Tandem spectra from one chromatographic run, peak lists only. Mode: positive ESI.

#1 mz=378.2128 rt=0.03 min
361.2251 | 9999; 360.0979 | 5507; 343.2179 | 3139; 318.0635 | 1185; 315.2018 | 1273; 256.9082 | 1049; 248.1865 | 2580; 183.1953 | 1141; 157.0267 | 5903; 155.1686 | 1564; 141.1190 | 2103; 137.1631 | 1265; 123.1283 | 2185; 115.1525 | 2849; 113.1264 | 3100; 99.0217 | 5380; 97.0621 | 2368; 83.0381 | 1044

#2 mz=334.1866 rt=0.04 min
317.1783 | 9999; 316.1721 | 3408; 299.2667 | 1363; 289.2141 | 991; 257.0773 | 1045; 171.1101 | 1827; 169.0752 | 2805; 167.1710 | 1938; 157.0587 | 2018; 141.0108 | 1359; 131.1171 | 1055; 123.1416 | 1150; 115.0694 | 2195; 113.0338 | 1754; 109.1097 | 1313; 101.1212 | 2978; 99.0798 | 1583; 97.0982 | 3310

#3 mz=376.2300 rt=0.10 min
359.2009 | 9999; 358.4262 | 1760; 341.1924 | 4250; 331.2731 | 975; 313.2734 | 720; 301.1380 | 500; 299.1415 | 922; 246.1627 | 477; 171.0871 | 456; 169.0968 | 787; 157.0441 | 4050; 141.1265 | 438; 125.1287 | 458; 115.1530 | 794; 113.1417 | 786; 111.0692 | 649; 99.0463 | 2685; 97.0874 | 1094

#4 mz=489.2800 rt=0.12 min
480.8291 | 7675; 472.3074 | 7929; 471.2024 | 9999; 454.3580 | 2719; 453.4386 | 1411; 445.2994 | 892; 444.3908 | 1114; 431.1969 | 1506; 429.2527 | 1024; 427.3763 | 842; 412.3439 | 910; 401.2969 | 1628; 391.2365 | 1608; 369.2776 | 1407; 359.2412 | 1152; 357.0551 | 1708; 255.1502 | 891; 123.1263 | 961

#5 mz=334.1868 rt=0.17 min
317.1421 | 9999; 316.2938 | 2878; 299.1656 | 1297; 289.3105 | 837; 271.1893 | 942; 257.1902 | 925; 215.0700 | 1631; 171.1597 | 3061; 169.1769 | 2243; 157.1249 | 2212; 149.0476 | 1612; 115.1254 | 2331; 113.0975 | 1256; 111.0930 | 784; 109.0947 | 1401; 101.0332 | 2600; 99.0308 | 1776; 97.0839 | 2396

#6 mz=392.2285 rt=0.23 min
375.1665 | 9999; 374.3113 | 4287; 357.1783 | 3918; 347.3258 | 861; 341.2955 | 929; 332.2598 | 1108; 329.2043 | 1618; 280.1151 | 911; 171.0780 | 806; 169.1299 | 969; 157.0959 | 2396; 149.1237 | 1012; 123.1368 | 1297; 113.0434 | 2289; 111.1028 | 1157; 101.1186 | 823; 99.1161 | 2527; 97.0900 | 1452

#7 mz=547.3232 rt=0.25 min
538.4790 | 1205; 530.4323 | 7450; 529.4540 | 9999; 528.6866 | 4318; 512.4221 | 3354; 511.3839 | 1118; 503.2981 | 1525; 501.3842 | 1282; 489.2000 | 1875; 487.4365 | 2326; 459.2436 | 1606; 449.2258 | 2147; 447.2470 | 1037; 433.3024 | 1504; 427.0099 | 1236; 417.1774 | 3623; 329.3091 | 1130; 303.1793 | 1053

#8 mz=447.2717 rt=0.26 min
447.2741 | 3576; 431.1914 | 9999; 430.3236 | 2497; 413.0820 | 4262; 403.2687 | 1810; 385.3088 | 1400; 371.1466 | 1376; 318.2809 | 2976; 204.1654 | 1178; 169.0972 | 2641; 157.1326 | 1445; 141.0644 | 1233; 123.0778 | 1456; 115.0865 | 1814; 112.9918 | 1366; 109.0120 | 1132; 98.9778 | 1562; 97.1146 | 1648

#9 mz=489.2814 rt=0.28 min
480.8641 | 6288; 472.2612 | 8564; 471.4084 | 9999; 470.7382 | 2988; 454.2891 | 2561; 445.2728 | 1627; 444.4059 | 2285; 443.3540 | 1482; 431.1072 | 1913; 429.2222 | 2187; 426.3947 | 1338; 425.2215 | 2048; 401.2029 | 3510; 391.1640 | 1181; 369.1881 | 1864; 359.2997 | 2573; 197.2240 | 1291; 123.1235 | 1129

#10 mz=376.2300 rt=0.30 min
359.1778 | 9999; 358.3792 | 2058; 341.1669 | 4235; 331.1610 | 1527; 313.1310 | 1279; 301.1812 | 565; 299.1118 | 909; 246.0612 | 832; 183.0656 | 572; 171.0802 | 605; 169.0431 | 1039; 157.0325 | 5756; 125.0526 | 705; 123.1077 | 661; 113.0650 | 1017; 111.0104 | 690; 99.0077 | 3632; 97.0334 | 1330

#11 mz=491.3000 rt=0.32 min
474.2456 | 9999; 473.2752 | 9874; 456.2592 | 2631; 455.2858 | 1131; 445.4225 | 1609; 431.2853 | 2530; 429.3618 | 1350; 428.2946 | 1274; 403.2490 | 1649; 393.1244 | 1917; 391.2200 | 1367; 377.2842 | 1172; 371.1487 | 1372; 361.1878 | 2782; 333.2676 | 1471; 321.3087 | 1111; 307.0930 | 1078; 123.0886 | 1224

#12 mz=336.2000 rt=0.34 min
319.1868 | 5493; 318.1869 | 9999; 301.1057 | 1759; 300.2157 | 1567; 292.2126 | 1499; 291.2850 | 1324; 290.0236 | 972; 278.2878 | 1041; 276.2423 | 1701; 265.3083 | 1125; 201.1761 | 1028; 169.1170 | 961; 123.1439 | 1787; 113.0693 | 1139; 101.0976 | 1128; 98.9882 | 1316; 97.0548 | 2663; 85.1177 | 926

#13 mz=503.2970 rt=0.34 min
499.5175 | 1330; 292.8598 | 1314; 280.2649 | 3535; 265.2744 | 1686; 264.2693 | 9999; 256.2662 | 1254; 255.1230 | 2231; 197.0793 | 1601; 181.0855 | 2700; 172.2252 | 1498; 169.0854 | 1996; 164.9315 | 2124; 137.0597 | 1415; 123.0806 | 2392; 123.0418 | 4151; 113.0614 | 1579; 111.8627 | 1282; 99.0437 | 2095

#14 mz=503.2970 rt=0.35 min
486.2682 | 9456; 485.1766 | 9999; 468.2677 | 2326; 467.2670 | 1504; 459.3621 | 1455; 458.2939 | 1419; 457.2721 | 1977; 445.3198 | 2353; 443.2530 | 2011; 415.2403 | 1639; 405.1216 | 3705; 383.3596 | 1205; 373.2697 | 1810; 313.0566 | 1561; 299.0148 | 1272; 286.1724 | 1175; 264.3190 | 2134; 123.1031 | 1306

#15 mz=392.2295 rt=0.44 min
375.1513 | 9999; 374.2729 | 4938; 373.3256 | 1227; 357.2000 | 3515; 356.3464 | 1130; 332.2460 | 1058; 329.1570 | 1888; 262.1616 | 1181; 157.0717 | 2734; 149.1068 | 1061; 125.0907 | 1024; 123.1333 | 1605; 115.0962 | 1535; 113.0456 | 2519; 111.0862 | 1083; 101.0921 | 1230; 99.0061 | 2461; 97.1166 | 1665

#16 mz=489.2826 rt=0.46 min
489.2891 | 6865; 480.8318 | 7831; 472.2148 | 9999; 471.2852 | 8681; 470.4305 | 1221; 454.2332 | 2420; 453.0090 | 1544; 444.2265 | 1059; 431.3613 | 2472; 429.1924 | 1843; 426.3097 | 1091; 401.1447 | 2044; 391.1229 | 2016; 369.2216 | 2340; 359.2300 | 2015; 283.1367 | 1213; 271.0938 | 1210; 255.1979 | 1366

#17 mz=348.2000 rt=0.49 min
331.1747 | 9999; 330.1862 | 3300; 313.1920 | 3127; 312.2562 | 594; 304.2609 | 513; 303.1543 | 970; 297.2472 | 825; 285.2191 | 848; 169.1257 | 1550; 157.1275 | 506; 155.1692 | 529; 127.0897 | 524; 123.1351 | 507; 113.1533 | 835; 111.1315 | 521; 101.0924 | 668; 99.0822 | 978; 97.1117 | 854

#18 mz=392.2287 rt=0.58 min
375.2094 | 9999; 374.3048 | 4104; 357.2721 | 3501; 332.2793 | 1390; 329.3321 | 1659; 262.2071 | 911; 171.1579 | 1133; 169.0880 | 1144; 157.1372 | 2761; 149.0350 | 1220; 139.1193 | 997; 127.0073 | 897; 123.0451 | 1226; 115.0006 | 1437; 113.0545 | 3188; 111.0774 | 1078; 99.0598 | 3056; 97.0753 | 2085

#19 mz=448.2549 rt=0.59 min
431.2189 | 9999; 430.4211 | 2285; 429.4224 | 827; 413.2036 | 3776; 403.3112 | 1534; 385.2879 | 1265; 371.2508 | 1203; 318.2755 | 3200; 204.1455 | 1014; 169.0488 | 2337; 157.1092 | 1202; 141.0728 | 1041; 123.0651 | 1255; 115.0867 | 1650; 111.0596 | 972; 109.0817 | 1044; 99.0412 | 1545; 97.0713 | 1070

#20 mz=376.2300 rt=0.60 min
359.1880 | 9999; 358.4259 | 1824; 341.1344 | 3867; 331.2613 | 1149; 313.1840 | 1027; 301.0774 | 503; 299.1671 | 645; 169.0445 | 699; 157.0539 | 5024; 155.1132 | 494; 141.0301 | 707; 123.0995 | 676; 115.0718 | 654; 113.0915 | 773; 111.0460 | 792; 109.0814 | 539; 99.0563 | 3481; 97.0887 | 1093

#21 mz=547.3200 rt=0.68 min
530.3165 | 5239; 529.4247 | 9999; 528.6910 | 5663; 512.2238 | 3715; 511.3535 | 1410; 503.2803 | 1688; 501.1092 | 1490; 489.1523 | 1666; 487.2626 | 2405; 471.3822 | 1291; 470.3934 | 1257; 459.2544 | 1421; 449.0473 | 2695; 427.2073 | 1484; 417.1795 | 4729; 375.1910 | 1039; 357.0476 | 1494; 245.1702 | 1041

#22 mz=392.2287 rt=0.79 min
375.1683 | 9999; 374.3245 | 4931; 373.3309 | 1368; 357.1463 | 3574; 347.2842 | 862; 329.2888 | 1174; 315.1826 | 770; 262.1902 | 846; 171.1251 | 894; 169.0779 | 919; 157.0399 | 3254; 149.1361 | 815; 123.0348 | 1047; 115.1068 | 1356; 113.0771 | 3069; 111.1126 | 1118; 99.0723 | 2834; 97.0412 | 2187

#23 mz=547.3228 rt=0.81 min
547.3210 | 9999; 530.3060 | 6757; 529.3589 | 9984; 528.6883 | 7055; 512.3805 | 4336; 503.3492 | 1439; 501.3103 | 1452; 489.3768 | 2315; 487.2680 | 4079; 485.4217 | 1797; 471.3569 | 1605; 459.1276 | 1889; 449.1028 | 3198; 417.1814 | 8144; 415.3358 | 1271; 387.0968 | 1618; 262.2843 | 1711; 123.1316 | 1256

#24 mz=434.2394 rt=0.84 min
417.2466 | 9999; 416.3503 | 3208; 415.3221 | 931; 399.2137 | 3603; 389.2757 | 1479; 383.1896 | 784; 374.2280 | 975; 371.3210 | 1399; 357.1304 | 896; 346.3166 | 803; 304.2931 | 698; 169.0047 | 787; 157.0435 | 1544; 139.0500 | 958; 123.0696 | 1562; 113.0650 | 1030; 99.0645 | 1643; 97.1131 | 954

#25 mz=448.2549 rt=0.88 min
431.2880 | 9999; 430.2835 | 2473; 413.2215 | 2707; 403.2169 | 1356; 385.2448 | 1462; 371.1809 | 1771; 318.2565 | 3027; 204.2264 | 889; 169.1026 | 2489; 157.0455 | 1323; 141.1598 | 884; 139.0747 | 817; 123.1413 | 1463; 115.1252 | 1216; 113.0649 | 1100; 109.0252 | 1073; 99.1100 | 1454; 97.0584 | 1086

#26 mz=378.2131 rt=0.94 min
361.1444 | 9999; 360.2714 | 7900; 343.1809 | 3088; 318.2361 | 1777; 315.0991 | 1195; 287.1371 | 1193; 248.1621 | 3142; 159.0430 | 1335; 157.0460 | 4719; 142.1298 | 1337; 141.1446 | 3176; 123.0851 | 1864; 115.0732 | 4411; 111.0744 | 2063; 101.0401 | 1988; 99.0321 | 7406; 97.0988 | 4143; 85.0378 | 1146

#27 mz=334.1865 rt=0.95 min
317.2635 | 9999; 316.3301 | 2700; 299.2282 | 1605; 290.0387 | 679; 271.2442 | 696; 243.1162 | 641; 215.1718 | 856; 204.1259 | 1141; 171.1292 | 2817; 169.1190 | 1811; 167.1713 | 1424; 157.1290 | 1149; 149.0901 | 1496; 125.1431 | 944; 115.1335 | 921; 113.0414 | 1841; 111.1332 | 986; 109.1105 | 696

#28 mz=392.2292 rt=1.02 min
375.1764 | 9999; 374.3297 | 5341; 373.2333 | 1066; 357.1811 | 3618; 341.2408 | 1152; 329.0699 | 1964; 317.0056 | 988; 262.2307 | 1345; 169.1110 | 1020; 157.0718 | 2619; 149.0840 | 1293; 123.1110 | 1230; 115.0723 | 1526; 113.0281 | 2472; 111.1479 | 953; 101.0440 | 1017; 99.0262 | 2531; 97.0505 | 1847

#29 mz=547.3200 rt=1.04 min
530.3195 | 7436; 529.4178 | 9999; 528.6938 | 6293; 512.3149 | 2690; 511.2557 | 1346; 501.5108 | 1045; 489.1802 | 2363; 487.2092 | 3742; 473.4005 | 1014; 471.3065 | 1085; 459.2665 | 2066; 449.0561 | 2566; 443.3025 | 933; 427.2700 | 1482; 417.2692 | 4409; 415.3341 | 1539; 359.2648 | 1181; 157.0968 | 958

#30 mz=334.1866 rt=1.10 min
317.1522 | 9999; 316.2021 | 2427; 299.2215 | 1584; 289.2970 | 649; 274.2472 | 595; 215.1888 | 891; 171.0838 | 1509; 169.0807 | 1992; 167.1500 | 947; 157.1122 | 973; 149.0959 | 853; 131.1369 | 597; 123.0699 | 1133; 115.1193 | 1612; 111.0415 | 763; 109.0997 | 1344; 99.0558 | 1582; 97.0555 | 2174

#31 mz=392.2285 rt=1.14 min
375.2098 | 9999; 374.2989 | 6396; 373.3747 | 1471; 357.1322 | 4523; 347.2271 | 1533; 329.1114 | 2536; 280.2847 | 1092; 262.1938 | 1157; 157.0336 | 3718; 149.0957 | 1238; 125.0473 | 964; 123.0801 | 1481; 115.1164 | 1440; 113.1177 | 3049; 111.0053 | 1080; 101.1289 | 961; 99.0348 | 3171; 97.0473 | 2079

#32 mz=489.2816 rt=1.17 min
480.9337 | 8007; 472.2829 | 9945; 471.3626 | 9999; 470.5494 | 2228; 454.3041 | 2810; 453.4326 | 2043; 445.3163 | 1654; 444.4386 | 1373; 431.2701 | 2245; 429.2470 | 2661; 413.4089 | 1803; 412.3438 | 1865; 401.1520 | 2116; 391.0356 | 1594; 369.2274 | 1882; 359.3057 | 2610; 317.3377 | 1461; 281.1365 | 1533

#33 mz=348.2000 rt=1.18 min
331.1807 | 9999; 330.2534 | 3615; 313.1125 | 2617; 303.2083 | 930; 297.2700 | 458; 290.2881 | 466; 288.2784 | 449; 285.1133 | 1216; 271.0931 | 581; 185.1446 | 490; 183.1614 | 529; 171.0702 | 444; 169.1432 | 1155; 157.1446 | 669; 123.0950 | 770; 113.0991 | 1202; 109.1107 | 482; 97.1180 | 760

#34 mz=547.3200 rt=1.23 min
538.7521 | 986; 530.2681 | 6786; 529.4445 | 9999; 528.6684 | 7494; 512.3137 | 3271; 503.0887 | 2079; 501.4491 | 1147; 489.2794 | 2208; 487.2874 | 3076; 484.3282 | 998; 471.3452 | 1295; 459.2190 | 1803; 449.0920 | 2617; 447.2318 | 1225; 417.1360 | 4597; 359.3110 | 1274; 259.0011 | 1120; 245.2528 | 956

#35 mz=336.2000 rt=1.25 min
319.1563 | 6186; 318.2252 | 9999; 308.2167 | 810; 301.2325 | 2032; 300.1920 | 1335; 291.1458 | 1175; 290.3068 | 1027; 278.3374 | 1213; 276.1866 | 1318; 248.2601 | 1035; 234.1290 | 706; 206.1341 | 823; 139.1318 | 695; 131.1609 | 1030; 123.1625 | 1420; 111.0743 | 828; 101.1208 | 1241; 99.1293 | 1109

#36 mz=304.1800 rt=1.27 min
287.1037 | 9999; 286.2169 | 2107; 269.1087 | 1915; 259.2433 | 387; 241.1568 | 528; 229.1117 | 334; 227.1462 | 515; 215.1208 | 373; 211.0063 | 385; 169.1506 | 632; 159.1919 | 413; 157.1219 | 290; 137.1089 | 291; 122.9888 | 290; 115.1453 | 279; 113.1103 | 611; 111.0843 | 315; 99.1241 | 633

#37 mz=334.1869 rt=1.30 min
317.0987 | 9999; 316.2511 | 4487; 299.1916 | 2126; 215.1322 | 1263; 171.1653 | 2190; 169.1825 | 2254; 167.1008 | 1457; 157.1697 | 2325; 149.0855 | 1742; 123.0647 | 1504; 115.1213 | 1426; 113.0567 | 2224; 111.1008 | 1097; 109.0715 | 1670; 101.0147 | 2317; 99.1021 | 1991; 97.1246 | 2676; 95.1268 | 1092

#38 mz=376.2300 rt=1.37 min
359.2119 | 9999; 358.3814 | 2032; 341.2085 | 4130; 331.2388 | 541; 313.2322 | 746; 301.1844 | 571; 299.2248 | 746; 246.2054 | 704; 169.1714 | 781; 157.0943 | 4504; 141.1108 | 599; 123.1565 | 713; 115.1004 | 676; 113.0598 | 902; 111.1089 | 732; 109.1194 | 569; 99.0611 | 3376; 97.0936 | 1088

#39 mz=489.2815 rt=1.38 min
480.8695 | 7958; 472.3024 | 7587; 471.1423 | 9999; 454.2935 | 1899; 453.4439 | 1324; 445.2426 | 1450; 443.3229 | 1383; 431.3204 | 1888; 429.2375 | 1792; 427.4809 | 780; 425.3317 | 945; 412.3557 | 1127; 407.1987 | 798; 389.2107 | 837; 359.2903 | 1395; 357.2732 | 957; 301.0931 | 790; 211.1177 | 851

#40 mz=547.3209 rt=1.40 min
530.3857 | 6318; 529.4534 | 9999; 528.7263 | 6044; 512.3440 | 3506; 511.4258 | 1235; 501.2716 | 1356; 489.2371 | 2059; 487.1810 | 2859; 484.2842 | 1160; 473.0113 | 1586; 471.3458 | 928; 459.1873 | 1493; 449.1075 | 2398; 447.3279 | 935; 427.3070 | 1229; 417.1781 | 3440; 328.3676 | 1004; 262.2660 | 1058

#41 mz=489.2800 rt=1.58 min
489.2850 | 9159; 480.8127 | 6591; 472.2810 | 9999; 471.1942 | 9877; 454.3095 | 2168; 453.2654 | 1861; 445.2662 | 1391; 444.4162 | 1233; 443.4232 | 1020; 431.2553 | 1642; 429.1871 | 2192; 426.3049 | 1157; 375.2473 | 1042; 369.2942 | 993; 359.2506 | 2380; 357.2417 | 1134; 329.2990 | 1188; 299.0519 | 1029

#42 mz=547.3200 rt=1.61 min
530.2667 | 7631; 529.4142 | 9999; 528.6104 | 6308; 512.4141 | 2118; 511.6007 | 1539; 503.2044 | 1559; 501.4401 | 1623; 489.2206 | 1590; 487.2621 | 2253; 459.2620 | 2976; 449.1581 | 2193; 443.3003 | 1164; 433.1610 | 1067; 427.3708 | 1420; 417.3162 | 5278; 325.1252 | 961; 301.2128 | 1157; 123.1363 | 1143

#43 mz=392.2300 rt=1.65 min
375.1792 | 9999; 374.2053 | 6064; 357.1084 | 3984; 347.2113 | 811; 341.1792 | 981; 332.4030 | 1120; 329.2707 | 1388; 280.1018 | 1058; 262.2163 | 1722; 171.1271 | 682; 157.1106 | 3640; 149.0709 | 735; 140.9689 | 737; 123.1166 | 1225; 115.0885 | 1190; 113.0511 | 2629; 101.0529 | 1103; 97.0860 | 2180

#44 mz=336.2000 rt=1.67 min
319.2220 | 7114; 318.2247 | 9999; 301.2481 | 1169; 294.2807 | 578; 292.3093 | 1029; 290.2508 | 1280; 285.0995 | 632; 278.2874 | 1709; 276.2446 | 1376; 248.1682 | 1053; 222.1831 | 700; 221.1407 | 589; 206.1664 | 547; 201.2097 | 579; 164.1088 | 589; 123.0964 | 1388; 101.0488 | 978; 99.0747 | 1023

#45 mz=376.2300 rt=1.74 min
359.0609 | 9999; 341.1273 | 4089; 331.1886 | 629; 313.1928 | 506; 301.0938 | 419; 299.1875 | 726; 246.2240 | 725; 169.0731 | 718; 157.0466 | 4775; 155.1377 | 456; 141.1083 | 579; 123.1599 | 627; 115.0665 | 806; 113.1511 | 837; 111.0933 | 568; 101.0578 | 459; 99.0619 | 2988; 97.0973 | 890

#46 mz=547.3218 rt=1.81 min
530.3559 | 4875; 529.4468 | 9999; 528.6365 | 5253; 512.3654 | 3672; 511.5973 | 1727; 503.4382 | 1496; 501.4228 | 1171; 489.3541 | 1182; 487.2101 | 3322; 459.2945 | 1999; 449.0086 | 2741; 443.3547 | 1211; 417.2852 | 3986; 415.2904 | 1238; 403.3292 | 1078; 359.1559 | 1382; 345.1824 | 1267; 244.9613 | 1037

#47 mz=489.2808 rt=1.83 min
480.8780 | 5473; 472.3333 | 7607; 471.1923 | 9999; 454.3878 | 1671; 453.3624 | 691; 444.3294 | 1061; 443.2348 | 925; 431.2225 | 1982; 429.2868 | 2275; 426.3347 | 799; 414.4085 | 695; 401.2916 | 1422; 391.2900 | 1065; 385.3904 | 773; 369.2770 | 1167; 359.2272 | 1011; 255.1204 | 900; 122.9993 | 851

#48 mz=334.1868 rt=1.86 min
317.1550 | 9999; 316.2086 | 4353; 299.2853 | 1603; 298.6798 | 700; 289.1158 | 777; 215.1400 | 1030; 204.1616 | 868; 187.1740 | 660; 171.1312 | 2961; 169.1147 | 3725; 167.1944 | 1463; 157.0956 | 1301; 149.0317 | 1328; 141.0920 | 1258; 123.1095 | 996; 114.9965 | 1876; 101.0874 | 1819; 99.1145 | 901

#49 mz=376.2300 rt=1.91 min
359.1909 | 9999; 358.3882 | 2272; 341.1613 | 3606; 340.3489 | 490; 331.0914 | 1057; 316.2794 | 453; 313.0579 | 682; 299.1512 | 926; 246.2688 | 497; 183.1706 | 457; 169.0322 | 877; 157.0566 | 4816; 125.1113 | 652; 123.1126 | 608; 113.0645 | 938; 101.1048 | 489; 99.0756 | 2986; 97.0717 | 1216

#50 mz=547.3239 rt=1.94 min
530.3318 | 8539; 529.4087 | 9999; 528.6788 | 5986; 512.3380 | 5283; 511.3461 | 1927; 503.3669 | 1670; 502.4227 | 1105; 489.2595 | 2690; 487.2336 | 3347; 471.3007 | 1795; 470.3354 | 1343; 459.1873 | 1758; 449.1395 | 3530; 427.1963 | 1774; 417.2466 | 5834; 372.9587 | 1117; 359.2151 | 1096; 329.2586 | 1137

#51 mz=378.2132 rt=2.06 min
361.1784 | 9999; 360.2198 | 9023; 343.2060 | 3774; 333.3102 | 1664; 327.1583 | 1902; 315.1532 | 2193; 248.1575 | 4587; 157.0872 | 6332; 155.1516 | 1876; 141.1146 | 2464; 139.1109 | 1650; 123.1113 | 4148; 115.1035 | 5869; 113.0332 | 3823; 111.1350 | 2749; 101.1226 | 2820; 99.0374 | 6357; 97.0567 | 3593

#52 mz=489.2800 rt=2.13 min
480.8556 | 3745; 472.2506 | 8671; 471.3016 | 9999; 454.2822 | 2707; 444.3375 | 1192; 443.3815 | 1029; 431.1996 | 2439; 429.3163 | 2585; 426.3595 | 1110; 415.2585 | 1427; 412.1605 | 1229; 401.3643 | 1413; 391.1192 | 1294; 371.2574 | 1035; 369.3048 | 1495; 359.1623 | 1666; 345.1092 | 1161; 123.0943 | 1169

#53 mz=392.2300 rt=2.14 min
375.1800 | 9999; 374.3102 | 4919; 357.1945 | 4177; 347.2656 | 1031; 341.2773 | 833; 329.2313 | 1709; 280.1936 | 757; 262.2770 | 1388; 169.1806 | 934; 157.0807 | 2374; 149.1161 | 926; 127.1679 | 887; 123.0594 | 1262; 115.0471 | 1313; 113.0979 | 3134; 101.0464 | 930; 99.0585 | 2192; 97.0274 | 1629

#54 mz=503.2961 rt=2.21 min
494.8654 | 2052; 486.2789 | 8325; 485.1801 | 9999; 471.2523 | 4106; 468.3344 | 1510; 467.5075 | 1325; 459.2494 | 1873; 457.3740 | 1161; 445.2610 | 1936; 443.2314 | 1474; 440.2484 | 1134; 439.2642 | 1451; 427.4203 | 1410; 415.3782 | 1236; 404.9444 | 2561; 383.2114 | 1551; 373.2367 | 1777; 281.1880 | 1294

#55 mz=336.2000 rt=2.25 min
319.1698 | 5615; 318.2254 | 9999; 301.1330 | 1471; 300.1664 | 1158; 294.1338 | 884; 292.2274 | 575; 291.1294 | 917; 290.2365 | 878; 276.2476 | 1179; 273.2378 | 752; 262.1626 | 1405; 201.2341 | 627; 141.0089 | 710; 123.0829 | 749; 115.1080 | 893; 113.1039 | 602; 101.0570 | 907; 99.1061 | 1111

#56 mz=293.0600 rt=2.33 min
276.0925 | 324; 275.0959 | 6762; 261.0255 | 9999; 257.1973 | 271; 247.1532 | 217; 243.0385 | 1620; 235.1474 | 203; 215.0632 | 9765; 197.0880 | 4336

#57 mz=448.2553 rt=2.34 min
431.2395 | 9999; 430.3904 | 3532; 429.5148 | 979; 413.2170 | 3891; 403.2098 | 1376; 395.2574 | 748; 385.2046 | 1643; 371.1840 | 1981; 318.1715 | 2514; 169.1093 | 1750; 157.1054 | 1196; 141.0307 | 748; 123.0326 | 1167; 115.0813 | 1165; 113.1176 | 1030; 111.0508 | 790; 99.0686 | 1280; 97.0777 | 1191

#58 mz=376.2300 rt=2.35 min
376.2348 | 923; 359.1604 | 9999; 358.1284 | 2639; 341.2191 | 3650; 331.3181 | 748; 316.3500 | 603; 313.1951 | 1037; 299.0744 | 949; 271.2690 | 406; 246.2164 | 386; 171.0639 | 489; 169.0910 | 820; 157.0774 | 3235; 123.0868 | 616; 115.0973 | 420; 111.1015 | 613; 109.1071 | 474; 99.0229 | 2296

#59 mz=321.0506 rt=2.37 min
303.1882 | 1256; 289.0979 | 215; 275.2214 | 231; 195.0505 | 9999; 165.1223 | 430

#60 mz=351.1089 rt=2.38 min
334.2019 | 436; 333.1399 | 9999; 315.1748 | 1146; 309.1694 | 720; 307.2521 | 460; 305.2057 | 1896; 297.3106 | 373; 293.1604 | 731; 291.3231 | 665; 289.3147 | 572; 267.1738 | 492; 251.2527 | 467; 249.2740 | 603; 219.2604 | 394; 211.0833 | 541; 193.2383 | 382; 179.1824 | 701; 169.1414 | 532

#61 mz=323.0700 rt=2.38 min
291.0399 | 382; 273.0298 | 1672; 263.1271 | 201; 245.0791 | 4636; 243.0190 | 202; 227.0687 | 5278; 197.0581 | 6655; 196.0458 | 1753; 195.0424 | 1296; 179.0473 | 716; 167.0473 | 1213; 165.0316 | 474; 149.0366 | 671; 147.0211 | 247; 127.0158 | 9999; 117.0102 | 248; 101.0598 | 387; 97.0050 | 2052

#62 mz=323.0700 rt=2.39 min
305.1001 | 5234; 291.0666 | 7206; 287.1870 | 238; 277.2956 | 290; 273.0118 | 1615; 265.2754 | 209; 263.1123 | 316; 245.1006 | 9999; 227.0878 | 2949; 197.0977 | 2333; 196.1080 | 235; 195.0805 | 281

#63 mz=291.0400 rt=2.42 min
274.1273 | 557; 273.1913 | 1927; 258.9980 | 9999; 245.0988 | 234; 227.1209 | 270; 213.0251 | 7079; 165.0157 | 936; 126.9850 | 451

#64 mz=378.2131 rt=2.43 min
361.1792 | 9999; 360.2839 | 9330; 343.3130 | 2983; 342.2875 | 1658; 318.3043 | 1120; 315.3489 | 1566; 261.1812 | 1333; 248.2171 | 3652; 157.0670 | 4475; 142.1052 | 1878; 141.1229 | 2778; 123.1460 | 2690; 115.1338 | 5976; 113.1231 | 3095; 109.0805 | 1149; 101.0910 | 2365; 99.1160 | 5410; 97.0598 | 3191

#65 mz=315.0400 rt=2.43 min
300.0718 | 431; 298.1900 | 1429; 297.1174 | 9999; 296.0710 | 600; 287.1595 | 3344; 282.9912 | 7613; 279.2434 | 448; 273.2422 | 562; 271.1455 | 347; 270.1655 | 382; 269.1383 | 2633; 257.2337 | 349; 255.1532 | 1363; 251.2527 | 578; 219.1180 | 499; 187.1045 | 662; 169.1850 | 573; 99.0959 | 391

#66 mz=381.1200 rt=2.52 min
321.1674 | 1745; 293.1736 | 1806; 293.1363 | 2713; 281.1368 | 3432; 267.1211 | 9999; 251.1258 | 1989; 251.0894 | 2115; 237.1099 | 1489; 223.0947 | 2956; 209.0790 | 7880; 195.0999 | 1353; 193.1204 | 1856; 193.0840 | 3626; 181.0841 | 1969; 179.1046 | 2624; 137.0576 | 3103; 123.0420 | 5614; 121.0626 | 2631

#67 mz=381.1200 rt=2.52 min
363.2465 | 9999; 335.2005 | 2270; 323.0805 | 5654; 321.2325 | 7543; 307.1065 | 3076; 293.1344 | 7045; 281.1260 | 7201; 279.1693 | 2187; 267.1020 | 8857; 263.1712 | 1846; 251.0132 | 6157; 233.0703 | 2668; 223.0761 | 3584; 209.0594 | 7367; 193.0716 | 5898; 179.1505 | 2261; 137.0426 | 2464; 123.0378 | 2990

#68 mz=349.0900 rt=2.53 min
332.1022 | 1808; 331.1999 | 9999; 317.1488 | 2227; 313.1694 | 1695; 303.3005 | 1191; 291.1277 | 4197; 289.1264 | 8850; 287.2496 | 1227; 267.0740 | 1160; 261.2074 | 2879; 249.1270 | 3064; 247.1200 | 2343; 235.0984 | 3987; 207.2416 | 1415; 195.0605 | 1483; 193.1978 | 1419; 179.1663 | 1089; 123.1410 | 1706

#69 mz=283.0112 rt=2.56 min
265.1203 | 9999; 251.1661 | 521; 247.2005 | 823; 241.2312 | 657; 225.1890 | 1147; 223.0553 | 1908; 221.2213 | 1400; 209.1985 | 2546; 205.2174 | 600; 195.1990 | 3669; 177.0640 | 9643; 169.1335 | 918; 166.1164 | 853; 137.1312 | 620; 133.0704 | 8354; 123.1307 | 1308; 105.0182 | 865; 89.0609 | 5053

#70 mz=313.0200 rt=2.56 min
295.1805 | 9999; 294.3471 | 1201; 281.0535 | 1763; 277.2052 | 2652; 267.2114 | 3009; 255.0539 | 5397; 253.1248 | 2812; 239.1232 | 2237; 237.1974 | 1248; 231.1002 | 2413; 225.1736 | 3301; 209.1193 | 1518; 195.0936 | 2859; 183.1375 | 3368; 181.1320 | 6316; 169.1209 | 1220; 137.0644 | 1430; 123.1197 | 2140

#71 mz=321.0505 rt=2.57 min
304.2584 | 207; 303.2086 | 2223; 291.0033 | 213; 279.0979 | 475; 277.2112 | 213; 275.2690 | 211; 263.1586 | 329; 261.1761 | 853; 233.1911 | 781; 207.1460 | 265; 195.0532 | 9999; 191.0898 | 221; 165.0847 | 459; 141.0566 | 290

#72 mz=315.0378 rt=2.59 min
298.1677 | 366; 297.1292 | 1236; 283.6923 | 659; 283.0188 | 9999; 269.2675 | 347; 255.1266 | 727; 233.1257 | 548; 219.0809 | 628; 189.0996 | 211; 173.0092 | 200

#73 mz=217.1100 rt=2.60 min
199.0994 | 7363; 189.0459 | 1819; 176.0498 | 3491; 175.1420 | 2571; 173.8493 | 425; 173.1345 | 9999; 171.0852 | 1285; 161.1635 | 1087; 159.1730 | 4116; 157.1493 | 1040; 155.1312 | 815; 147.0356 | 1027; 135.1646 | 1324; 133.0786 | 805; 129.1071 | 676; 121.1611 | 951; 103.9451 | 854; 101.0976 | 551

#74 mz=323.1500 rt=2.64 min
323.1479 | 9999; 280.9093 | 337; 273.0298 | 179; 265.1053 | 174; 263.1264 | 772; 262.8988 | 709; 245.0792 | 583; 235.1315 | 294; 227.0686 | 627; 223.0947 | 219; 209.0792 | 1144; 197.0581 | 787; 196.0461 | 204; 193.0844 | 396; 137.0578 | 180; 127.0159 | 1226; 123.0420 | 557; 97.0050 | 233

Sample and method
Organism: Homo sapiens
Mass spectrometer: LTQ Velos ETD
Material: blood plasma
Clinical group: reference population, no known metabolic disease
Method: LC-MS/MS lipidomics positive mode
Study: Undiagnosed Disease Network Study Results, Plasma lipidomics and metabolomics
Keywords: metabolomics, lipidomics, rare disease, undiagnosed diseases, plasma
